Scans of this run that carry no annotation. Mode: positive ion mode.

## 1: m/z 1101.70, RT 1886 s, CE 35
339.26/6.8
391.20/4.6
485.29/20.7
486.26/9.0
504.30/6.3
607.30/7.2
647.37/27.8
665.22/100.0
891.48/10.2
892.38/5.1
970.44/7.6
988.47/4.9
1043.32/19.8
1083.57/34.0

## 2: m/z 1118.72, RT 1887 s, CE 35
389.24/59.5
486.52/95.2
520.53/60.4
613.15/33.7
633.10/100.0
795.60/63.4
826.75/57.5
923.48/79.6

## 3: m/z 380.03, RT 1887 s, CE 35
311.92/100.0

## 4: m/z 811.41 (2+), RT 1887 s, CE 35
665.90/8.0
666.65/8.6
680.12/54.0
680.95/8.7
722.67/11.8
736.64/100.0
737.46/21.0
788.19/18.4
793.56/8.2
1065.49/7.5
1066.49/5.2
1164.53/13.0
1165.57/14.0
1222.53/6.3

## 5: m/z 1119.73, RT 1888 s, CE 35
475.90/43.6
624.30/30.8
681.68/25.5
810.86/76.5
844.47/36.6
939.06/73.2
958.93/90.6
1044.98/25.9
1049.10/33.7
1093.52/7.4
1101.59/100.0

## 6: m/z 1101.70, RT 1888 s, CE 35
339.10/5.9
391.24/3.9
485.19/19.4
486.07/6.2
598.46/3.2
607.24/10.5
647.42/27.9
665.27/100.0
745.39/3.4
891.42/7.1
892.48/9.2
970.39/6.6
1043.38/21.0
1083.63/31.0

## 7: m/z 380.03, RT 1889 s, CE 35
311.97/100.0

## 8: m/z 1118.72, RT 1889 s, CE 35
327.48/18.7
633.48/85.6
663.40/42.9
736.28/10.8
851.46/52.1
962.79/100.0
1101.32/9.4

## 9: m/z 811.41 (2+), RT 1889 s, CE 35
665.81/5.5
666.49/8.0
680.11/46.1
681.00/9.8
722.65/12.7
736.63/100.0
737.43/21.4
788.08/15.3
788.92/5.5
801.75/5.1
1066.43/5.1
1164.58/14.9
1165.57/11.4
1221.67/7.0

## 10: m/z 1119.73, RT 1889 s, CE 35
676.34/43.5
717.44/11.1
721.60/20.7
731.97/11.0
795.36/20.6
811.52/13.2
836.55/17.3
877.40/54.8
962.66/11.8
1055.72/19.8
1091.57/13.0
1101.18/24.1
1102.93/100.0

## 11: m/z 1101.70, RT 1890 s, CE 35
339.15/4.1
485.32/21.4
486.29/6.4
504.24/4.0
514.26/3.7
607.24/8.3
632.32/3.7
647.26/37.9
665.23/100.0
891.52/7.9
892.34/5.8
970.43/4.9
1043.44/20.8
1083.57/32.1

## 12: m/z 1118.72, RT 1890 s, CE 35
813.66/41.3
912.50/100.0
957.72/95.1
1056.80/72.2
1100.45/45.9

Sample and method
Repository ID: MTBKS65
